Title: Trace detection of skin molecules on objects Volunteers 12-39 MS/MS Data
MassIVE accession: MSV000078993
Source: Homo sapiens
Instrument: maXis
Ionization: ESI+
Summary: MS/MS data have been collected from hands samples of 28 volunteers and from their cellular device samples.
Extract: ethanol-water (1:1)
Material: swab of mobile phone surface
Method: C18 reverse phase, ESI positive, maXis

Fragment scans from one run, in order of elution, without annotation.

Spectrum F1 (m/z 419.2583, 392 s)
84.0503: 493
87.0445: 554
129.0596: 457
133.0847: 590
142.9365: 638
165.1023: 518
193.1270: 626
222.0624: 457
227.2048: 927
251.1508: 554
256.1739: 481
271.2108: 710
283.2626: 518
287.1952: 614
288.1431: 542
296.1783: 782
314.9085: 614
342.2589: 518
348.7050: 493
353.1866: 542
367.1802: 506
380.2543: 614
384.6878: 506
388.7157: 433
395.1815: 843
402.1963: 542
416.7181: 999
416.7466: 530
417.2176: 819
417.2637: 433

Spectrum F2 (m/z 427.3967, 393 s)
85.1056: 33
149.0934: 33
156.0965: 38
205.0224: 36
221.1271: 46
268.0828: 31
307.1791: 33
322.3096: 41
324.3250: 999
325.3284: 299
326.3299: 37
344.1159: 32
366.1525: 39
383.1844: 41
385.1778: 106
395.2596: 32
420.2945: 35
425.3521: 33

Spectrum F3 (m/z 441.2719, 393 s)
126.0592: 631
133.0862: 605
159.0871: 644
171.1228: 618
177.1106: 736
183.1072: 579
183.1826: 565
209.1864: 513
221.1330: 671
251.1668: 486
291.2404: 473
292.1098: 671
315.1717: 631
331.2026: 539
379.1619: 579
399.1833: 473
399.2191: 486
419.2677: 631
438.2940: 644
438.7448: 697
439.2072: 644
439.2545: 999
439.3656: 631

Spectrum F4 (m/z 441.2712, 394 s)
121.0638: 538
134.0939: 999
138.0373: 615
156.0866: 670
175.0709: 603
198.9968: 603
201.0894: 658
214.1162: 439
215.0921: 571
228.2152: 461
239.0506: 538
243.1135: 428
251.0787: 527
253.2101: 450
264.1964: 450
307.6884: 417
308.7986: 362
315.1879: 505
331.1798: 461
331.2281: 538
358.0773: 450
361.1810: 362
367.6916: 538
371.1650: 439
383.1805: 439
397.8298: 439
398.1432: 406
402.2487: 505
415.2505: 417
430.2681: 494
431.3247: 494
438.2568: 549
439.2692: 505

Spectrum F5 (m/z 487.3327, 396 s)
89.0562: 113
99.1138: 97
136.0840: 90
145.1019: 121
169.1231: 119
174.0934: 105
177.1161: 129
181.0653: 105
193.1687: 96
217.0770: 100
221.1331: 101
243.1512: 92
257.1715: 121
258.2537: 94
292.2391: 82
306.6671: 94
331.2173: 117
352.8546: 103
359.1619: 84
359.2139: 86
362.6716: 82
404.7013: 88
412.7338: 96
419.2272: 133
446.2999: 86
463.2440: 92
484.2977: 119
485.2259: 113
485.2883: 999
485.3405: 131
485.7908: 529

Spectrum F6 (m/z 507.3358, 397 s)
126.0615: 36
141.1267: 31
144.0785: 34
149.0279: 25
166.0852: 40
167.0631: 28
171.0671: 33
177.1106: 27
187.1088: 32
215.0870: 26
215.1796: 30
227.2031: 51
253.1658: 29
259.1044: 47
365.1905: 27
368.3553: 26
381.1860: 28
402.2367: 33
403.1985: 52
421.2253: 53
422.2293: 32
429.2930: 32
433.2030: 27
433.2390: 26
434.2371: 35
435.2279: 32
441.7449: 29
480.2624: 26
485.2916: 29
495.2692: 28
496.8149: 27
504.3254: 30
504.8270: 36
505.2544: 28
505.5629: 33
507.3287: 999

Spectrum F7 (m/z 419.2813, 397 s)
112.8496: 55
122.0657: 74
136.0793: 52
142.0590: 52
142.9397: 74
142.9730: 48
149.1299: 52
165.0642: 64
170.0891: 48
173.0664: 49
173.0926: 66
177.1054: 62
209.0714: 58
211.0919: 49
221.0474: 74
227.2027: 50
233.0653: 54
241.0440: 52
243.1109: 46
255.1917: 53
271.2014: 54
283.1760: 50
287.1558: 50
293.1343: 68
302.1982: 70
305.1784: 65
333.2180: 63
345.1866: 75
349.1921: 80
353.1609: 47
371.2540: 50
386.2149: 59
395.1824: 102
414.2461: 49
416.7367: 77
419.2753: 999

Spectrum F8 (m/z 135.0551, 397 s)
113.9063: 149
118.0674: 545
135.0524: 999

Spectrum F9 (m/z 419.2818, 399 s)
103.0767: 487
105.0648: 731
113.1330: 572
135.1185: 500
167.1032: 512
173.0247: 487
188.1032: 560
228.9069: 548
243.1049: 536
251.1136: 634
254.1447: 597
258.1102: 536
276.1660: 694
289.1473: 609
289.2183: 475
316.2341: 877
329.1832: 670
348.1677: 609
350.7104: 512
353.1778: 524
380.2242: 585
387.2556: 999
391.2457: 548
395.1785: 914
395.2088: 548
397.1835: 536
402.1973: 609
404.2898: 609
413.7813: 670
414.1819: 646
415.2024: 694
416.2363: 682
417.2434: 634
417.3014: 500

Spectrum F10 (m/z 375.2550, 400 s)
111.8591: 76
121.0967: 94
145.0901: 152
174.1041: 170
188.1169: 161
201.0135: 131
239.1985: 82
245.0736: 152
249.1573: 97
251.1136: 112
263.1247: 121
281.2321: 131
285.1474: 143
319.2365: 137
324.2122: 179
337.3148: 64
352.7130: 155
354.2235: 100
355.3434: 109
356.1912: 164
365.7498: 128
372.7503: 118
373.2304: 146
375.2505: 999

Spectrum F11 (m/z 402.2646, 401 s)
102.0676: 556
132.0706: 391
133.0965: 295
144.0762: 478
169.0818: 495
199.1203: 261
221.0771: 382
221.1421: 469
230.9754: 261
237.1483: 287
238.1323: 391
255.2236: 408
269.9487: 226
281.2552: 200
298.3011: 469
355.2045: 452
363.1036: 269
363.1984: 322
363.2362: 261
365.7457: 408
367.2402: 391
367.2800: 278
371.8752: 391
374.9340: 200
385.2582: 382
387.3023: 313
399.3008: 287
399.3824: 208
400.2454: 243
400.3101: 999

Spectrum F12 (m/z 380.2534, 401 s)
89.0563: 660
91.0566: 547
97.1028: 424
107.0636: 349
137.0461: 358
138.0887: 481
142.9351: 452
148.9988: 349
149.1712: 415
155.0945: 537
172.9409: 339
195.1084: 424
196.1180: 481
221.1333: 320
227.0572: 358
249.1383: 452
280.2156: 302
327.2951: 424
336.3313: 377
338.9564: 433
341.2182: 433
343.2241: 490
353.1163: 509
359.2318: 999
363.2779: 320
363.3461: 349
365.1907: 556
369.2835: 537
373.2109: 349
378.0015: 452
378.3369: 820
378.3766: 302
378.7403: 594

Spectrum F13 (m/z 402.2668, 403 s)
85.1038: 118
91.0870: 124
163.0699: 140
185.9954: 113
210.1195: 178
281.2456: 259
282.2400: 118
287.1252: 86
296.1858: 116
304.9738: 127
308.2958: 92
325.2698: 207
325.3302: 162
333.1856: 127
333.2800: 75
336.0594: 100
341.1714: 94
354.8224: 108
362.1797: 73
363.1959: 172
363.3348: 81
363.3803: 67
381.1747: 124
381.2135: 143
383.6635: 127
392.2807: 108
394.9399: 78
399.3026: 92
399.4699: 70
400.2770: 81
400.3102: 361
402.2616: 999

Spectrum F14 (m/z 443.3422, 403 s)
89.0600: 120
115.0937: 148
117.0971: 157
121.0647: 165
155.0983: 182
164.0236: 142
175.1289: 128
177.1029: 125
210.1138: 159
220.9736: 145
233.1657: 125
243.0738: 117
254.1478: 151
266.2563: 139
287.2634: 114
306.1730: 145
311.2393: 128
316.1491: 174
373.6722: 122
375.2499: 108
385.1747: 299
387.2163: 108
392.0051: 111
397.1820: 108
397.2234: 137
409.2710: 174
422.3604: 108
435.3006: 139
441.2582: 999
441.3269: 191
441.7597: 162
441.7913: 302

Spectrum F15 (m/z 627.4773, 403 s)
89.0595: 242
114.1399: 227
133.0842: 999
135.1046: 247
177.1097: 860
177.1426: 252
191.1070: 257
205.1451: 252
218.9681: 218
221.1609: 223
233.0656: 247
234.1689: 277
253.1945: 302
257.2419: 237
270.1873: 227
301.2670: 455
309.2093: 242
345.3015: 227
396.4787: 341
403.3106: 242
409.3394: 227
436.2247: 233
442.2637: 252
446.2666: 227
448.7570: 227
460.2866: 223
463.2200: 247
475.2598: 218
534.9067: 316
561.3875: 218
566.2224: 282
588.2903: 267
591.3765: 465
593.4045: 321
607.3741: 247
625.3395: 287

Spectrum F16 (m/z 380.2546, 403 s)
91.0623: 359
99.1178: 640
107.0718: 718
127.1647: 494
142.9411: 999
143.9068: 67
178.0675: 438
185.0230: 494
197.2419: 325
213.0468: 920
226.9524: 325
228.1162: 247
241.0967: 449
271.2409: 224
281.2553: 382
282.2633: 168
283.2565: 517
303.2297: 415
313.1965: 617
320.3601: 146
323.0602: 404
324.0904: 348
325.2764: 236
337.2050: 337
339.2568: 325
341.0099: 359
341.2193: 370
341.8477: 157
348.2826: 427
359.2185: 325
362.8763: 427
363.3311: 269
365.1604: 269
365.3010: 123
370.6645: 101
378.3348: 404

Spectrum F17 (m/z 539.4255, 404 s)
85.9406: 101
87.0429: 125
89.0600: 276
97.9217: 121
127.1513: 119
133.0843: 999
134.0927: 125
157.0896: 108
169.1937: 123
170.2008: 105
177.1113: 240
178.1156: 114
179.1599: 114
182.1186: 114
184.2151: 121
185.1313: 132
221.1393: 179
222.1370: 103
257.2450: 273
265.1625: 217
283.1762: 123
294.1360: 150
309.1927: 125
427.1967: 161
434.6811: 123
439.2912: 143
442.4938: 157
456.2020: 108
457.4558: 116
495.4005: 157
498.9941: 208
520.0455: 112
522.3745: 114
536.2506: 141
536.8172: 110
537.3552: 114

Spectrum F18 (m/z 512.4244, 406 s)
80.0571: 121
88.0140: 96
89.0603: 125
111.1188: 113
112.9532: 92
117.0949: 123
127.0683: 104
133.0861: 386
177.1088: 280
213.1223: 94
213.2174: 121
221.1362: 240
227.1291: 117
227.1980: 102
257.2469: 102
258.2442: 90
264.1448: 111
265.0700: 119
265.1606: 94
289.1708: 100
301.2718: 184
327.2007: 173
383.2818: 96
387.3923: 119
416.1549: 108
428.2289: 92
446.7791: 96
476.2790: 121
482.2782: 92
495.3910: 999
496.3874: 219
502.2687: 106
509.3182: 136
509.3534: 92
509.4012: 113
510.3503: 129

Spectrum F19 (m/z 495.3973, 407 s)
85.0984: 242
89.0613: 344
117.0904: 217
131.0671: 361
133.0857: 999
134.0885: 200
136.1190: 208
143.1112: 217
151.1036: 238
155.0302: 251
160.1200: 255
169.2045: 204
177.1190: 361
178.1075: 251
213.2136: 191
213.2328: 234
221.1340: 485
223.9011: 196
239.1480: 204
249.8767: 238
257.2466: 298
257.2739: 387
283.1735: 225
296.3161: 217
301.2781: 225
309.2080: 221
327.2068: 727
328.1990: 196
343.1654: 213
427.2076: 242
452.3960: 196
463.2973: 196
477.2825: 200
492.3051: 208
493.3141: 251
493.8395: 221

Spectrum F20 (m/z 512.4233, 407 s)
85.1032: 423
89.0601: 316
98.1068: 198
99.1159: 198
133.0869: 694
135.0931: 166
169.1963: 212
177.1129: 146
178.1133: 194
183.1171: 153
189.1603: 139
215.1274: 163
249.2014: 163
257.2449: 180
265.1677: 160
266.1624: 163
272.1359: 194
284.1845: 139
327.2071: 437
338.0530: 208
353.1876: 160
383.2082: 139
407.3385: 149
421.1804: 142
428.2539: 173
444.3282: 184
448.2098: 184
451.2420: 149
492.0092: 163
493.3555: 184
495.3941: 999
496.3238: 146
496.3959: 472
497.4208: 153
510.3120: 187
510.3762: 187

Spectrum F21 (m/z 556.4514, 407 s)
89.0622: 160
95.0853: 163
99.1159: 122
111.0802: 134
113.0929: 160
114.1124: 207
115.0746: 151
117.0939: 151
127.1491: 122
133.0860: 460
134.0849: 146
143.1064: 125
147.1213: 160
148.9383: 146
157.1221: 169
167.1199: 143
177.1122: 358
210.2609: 154
210.9622: 131
221.1483: 125
265.1642: 128
283.1864: 140
300.1659: 137
311.2044: 125
371.2278: 146
395.2841: 149
418.8899: 143
427.2093: 131
498.2617: 157
534.3507: 146
539.4198: 999
540.4189: 306
553.3729: 178
553.6729: 160
554.3549: 175
554.8587: 274

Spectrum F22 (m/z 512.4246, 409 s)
89.0592: 515
97.0989: 177
113.1287: 310
118.1063: 164
123.1183: 167
131.0715: 147
133.0861: 566
134.0917: 188
135.0837: 136
142.9375: 133
169.1965: 167
177.1120: 143
191.1894: 160
198.1534: 136
210.1195: 235
240.1620: 140
257.2290: 150
265.1606: 153
283.1694: 170
285.1841: 208
301.2731: 164
302.2986: 191
304.2414: 167
327.2029: 147
341.3000: 194
370.2357: 181
380.2201: 194
388.9203: 198
446.1699: 184
466.2937: 177
475.3084: 147
495.3942: 999
496.3905: 331
497.4024: 262
509.3242: 153
510.3233: 174

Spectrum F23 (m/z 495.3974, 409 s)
85.1002: 295
89.0572: 477
99.1139: 255
101.0975: 323
108.1114: 375
113.1287: 335
117.0887: 409
133.0860: 999
139.8305: 250
161.1229: 267
175.1371: 250
177.1108: 335
183.1316: 250
189.1273: 284
221.1403: 363
222.1369: 323
257.1684: 301
257.2404: 323
276.1790: 323
283.1738: 301
293.2055: 255
301.8458: 329
302.2122: 267
327.2023: 727
328.1981: 295
363.3102: 238
421.1515: 244
424.2710: 312
427.2146: 250
429.3262: 636
446.2833: 250
479.3261: 261
479.3828: 295
485.8791: 289
492.7986: 250
493.3206: 295

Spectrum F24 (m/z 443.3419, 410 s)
121.0703: 953
197.0464: 738
232.1283: 615
239.0968: 599
287.0880: 707
315.1738: 676
316.2338: 569
317.1539: 738
331.0364: 876
333.2000: 676
347.3145: 707
361.3474: 461
375.2420: 415
385.1728: 599
391.3398: 661
406.0948: 661
409.2595: 999
421.2330: 661
428.3440: 584
438.1363: 615
441.1745: 523
441.2228: 707
441.2646: 845
441.3315: 430

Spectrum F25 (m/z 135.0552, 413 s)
135.0509: 999
135.0654: 285
135.0754: 553
135.0974: 375
135.1459: 54

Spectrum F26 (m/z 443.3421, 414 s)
109.0979: 538
125.0610: 423
134.0687: 461
143.0778: 538
166.0495: 435
173.1241: 589
189.1273: 768
205.9634: 423
217.1445: 551
219.0975: 551
232.1253: 551
257.1461: 500
262.9375: 756
291.1389: 615
309.2707: 628
318.0010: 410
333.2945: 435
338.3344: 564
357.2313: 410
368.4510: 500
383.1884: 615
385.2036: 615
385.2895: 423
398.8779: 448
401.2405: 397
409.2709: 692
409.7418: 807
421.9599: 884
425.3039: 487
427.6735: 576
441.2079: 500
441.2438: 564
441.3319: 999

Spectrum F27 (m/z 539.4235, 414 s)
89.0600: 392
111.1178: 200
115.1065: 184
117.0906: 224
133.0139: 184
133.0862: 204
151.0986: 184
177.1147: 380
213.2226: 180
221.1359: 276
227.1171: 184
265.1533: 208
288.9308: 188
289.1336: 180
298.2084: 180
327.2052: 204
353.2172: 188
354.2345: 220
367.2953: 192
374.6953: 212
385.1841: 252
398.1673: 204
404.4895: 188
406.2111: 236
427.2090: 260
471.2352: 384
473.3414: 196
491.3253: 200
498.4966: 184
507.5031: 204
509.9995: 204
518.3008: 216
523.3565: 340
531.8204: 192
536.3868: 184
539.4202: 999

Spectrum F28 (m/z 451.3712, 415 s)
85.1055: 213
89.0604: 684
125.1277: 213
133.0849: 720
136.1281: 164
166.0878: 217
169.1953: 180
177.1113: 205
178.9921: 213
213.2177: 172
221.1302: 168
221.1775: 233
257.2528: 503
265.0343: 237
265.1638: 180
283.1758: 401
283.2072: 192
284.1741: 168
301.2483: 176
301.2743: 323
338.8794: 176
339.2236: 160
363.3037: 168
368.1989: 242
369.2973: 999
370.3035: 233
383.9944: 164
385.3049: 176
394.2286: 168
409.3431: 205
414.2867: 250
429.7939: 209
433.2473: 168
445.2880: 209
449.2465: 164

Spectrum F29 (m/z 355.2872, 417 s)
101.0415: 93
116.9830: 103
120.0680: 88
133.1055: 72
170.1877: 118
229.1324: 78
237.1420: 128
240.1988: 84
266.3243: 97
275.2114: 88
282.2163: 84
300.1241: 82
304.1822: 97
315.2902: 95
321.3037: 101
332.2930: 72
332.3582: 95
333.2979: 116
337.3180: 63
338.3460: 166
353.3291: 46
355.2825: 999

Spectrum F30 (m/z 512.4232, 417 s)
87.0447: 314
89.0637: 232
133.0846: 438
161.1304: 263
166.0955: 366
169.1903: 268
177.1243: 258
183.2123: 273
191.1976: 252
193.0637: 232
195.0610: 242
273.1863: 227
289.2078: 268
297.2127: 237
303.2326: 288
315.2167: 232
319.2005: 227
327.2046: 340
331.0291: 247
340.2242: 288
341.2556: 232
395.3123: 247
429.2950: 345
430.3112: 258
435.3632: 999
436.3572: 232
451.3482: 268
471.2437: 252
476.8214: 319
495.3898: 942
496.3947: 407
509.2372: 540
509.3385: 314
509.8016: 237
510.4134: 268
512.4217: 669

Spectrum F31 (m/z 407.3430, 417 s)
81.0333: 296
89.0593: 474
99.0425: 335
99.1158: 290
106.1109: 223
108.0907: 206
121.0419: 246
133.0904: 251
142.9382: 251
169.1981: 206
177.1133: 229
190.0472: 229
239.1518: 296
240.1526: 246
245.0931: 206
257.2416: 195
291.1862: 162
297.2337: 128
301.2620: 223
314.2776: 112
319.2816: 268
321.2111: 195
325.2718: 469
326.2762: 273
351.1458: 307
351.7050: 273
360.3198: 179
367.1869: 301
367.2341: 162
368.1879: 167
369.2413: 195
370.2049: 246
377.8814: 123
394.7301: 257
405.3176: 251
407.3370: 999

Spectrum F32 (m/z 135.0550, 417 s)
85.3369: 377
135.0538: 999

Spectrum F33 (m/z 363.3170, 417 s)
89.0611: 379
107.0697: 195
108.9795: 215
119.0873: 143
127.1512: 174
133.0826: 205
145.1019: 143
151.0985: 369
155.0993: 271
160.0543: 236
169.2136: 195
177.1239: 169
178.1284: 149
195.1232: 195
195.1582: 287
207.0463: 220
213.2150: 210
236.8879: 282
251.1594: 251
269.1878: 236
275.2543: 164
283.2496: 154
291.2167: 225
321.2645: 190
323.1457: 205
333.1563: 123
340.7048: 225
345.2273: 179
353.6880: 236
361.1998: 241
361.2338: 138
361.3586: 210
363.3175: 999

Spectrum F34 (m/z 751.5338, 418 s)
130.0988: 441
145.0611: 488
155.1066: 418
157.1167: 616
211.2276: 430
230.1809: 523
260.1520: 627
276.1423: 453
278.2447: 558
283.2560: 453
315.2264: 465
338.8388: 418
343.3047: 627
352.2904: 418
364.8559: 430
365.1826: 779
384.2202: 535
427.2230: 999
428.2117: 418
453.2737: 616
490.2717: 604
508.7331: 453
541.3734: 616
559.2953: 639
566.3871: 709
569.3394: 593
608.3586: 441
629.4329: 430
658.3095: 674
697.1642: 465
733.4177: 476
734.4737: 465
748.5046: 430
749.4351: 918
749.4793: 453
749.5275: 465

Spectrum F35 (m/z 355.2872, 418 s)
101.0634: 740
127.0905: 654
131.0896: 810
168.1391: 637
192.1583: 999
240.8370: 207
267.1620: 654
273.2518: 896
279.2341: 672
288.9282: 878
311.1792: 568
313.2945: 551
318.9303: 551
319.2997: 689
331.2966: 517
332.2855: 775
338.3338: 568
339.3479: 792
345.1901: 568
349.3033: 810
351.1716: 500
353.1644: 620
353.3139: 654

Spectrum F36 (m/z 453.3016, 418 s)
80.0516: 416
85.1009: 354
89.0625: 345
101.0594: 477
131.0656: 398
133.0896: 575
134.0884: 477
142.9420: 398
151.0984: 469
170.2083: 407
177.1053: 451
177.1344: 424
188.1056: 398
195.1303: 301
207.0976: 327
211.1322: 442
219.1973: 389
221.1389: 389
224.0911: 301
251.1351: 345
256.2504: 336
283.1743: 433
293.1779: 389
309.2038: 469
315.2158: 336
337.2191: 327
351.2573: 389
367.1842: 371
369.3000: 999
371.2986: 371
371.3265: 336
397.7263: 380
405.3386: 460
429.2206: 318
437.3045: 318
451.3615: 486

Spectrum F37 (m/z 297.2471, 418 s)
81.0529: 119
125.1298: 234
183.0695: 184
190.9253: 189
214.9169: 214
233.0834: 184
255.2074: 179
257.2605: 249
263.2242: 199
297.2435: 999

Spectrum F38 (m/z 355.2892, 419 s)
77.0048: 999
84.9607: 963
113.9953: 196
114.1164: 178
121.0636: 589
127.0950: 660
159.0068: 785
167.1375: 660
175.1441: 696
240.2294: 500
271.3289: 517
288.9370: 624
297.2369: 803
301.1617: 482
313.2797: 910
323.1847: 589
331.3074: 696
331.3871: 339
332.3128: 821
337.2921: 500
338.3264: 517
339.2305: 553
339.2745: 839
347.2399: 821
353.1643: 696
353.3063: 624

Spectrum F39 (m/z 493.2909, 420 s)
81.0708: 129
89.0530: 113
111.1218: 113
147.1161: 94
177.1104: 138
191.1369: 82
210.0759: 94
227.2097: 89
233.0712: 91
239.0535: 122
254.2203: 122
257.2521: 98
271.1422: 108
327.1982: 89
367.9810: 91
410.0431: 110
413.1819: 134
413.3250: 999
414.3253: 213
415.3190: 169
423.0302: 106
423.2674: 127
426.1566: 120
427.2127: 113
427.7674: 98
429.2823: 96
429.3400: 82
435.3646: 113
437.2421: 120
439.2737: 117
445.2791: 103
451.3719: 87
490.2672: 89
491.3246: 155

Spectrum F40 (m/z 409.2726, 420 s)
89.0614: 646
93.0675: 536
133.0862: 536
135.0627: 317
142.9420: 378
144.9389: 634
157.1042: 487
177.1140: 536
181.0838: 317
209.2035: 597
224.2012: 646
225.1342: 329
239.1488: 426
256.8795: 548
276.9426: 280
279.2174: 366
293.2732: 353
317.1960: 451
325.2938: 207
328.2847: 268
336.1463: 597
341.2623: 366
359.2595: 305
367.1920: 999
368.1881: 353
368.2404: 402
369.2092: 792
370.8208: 426
371.1540: 390
377.3091: 536
391.3471: 366
406.7677: 646
407.2935: 536
407.3371: 500
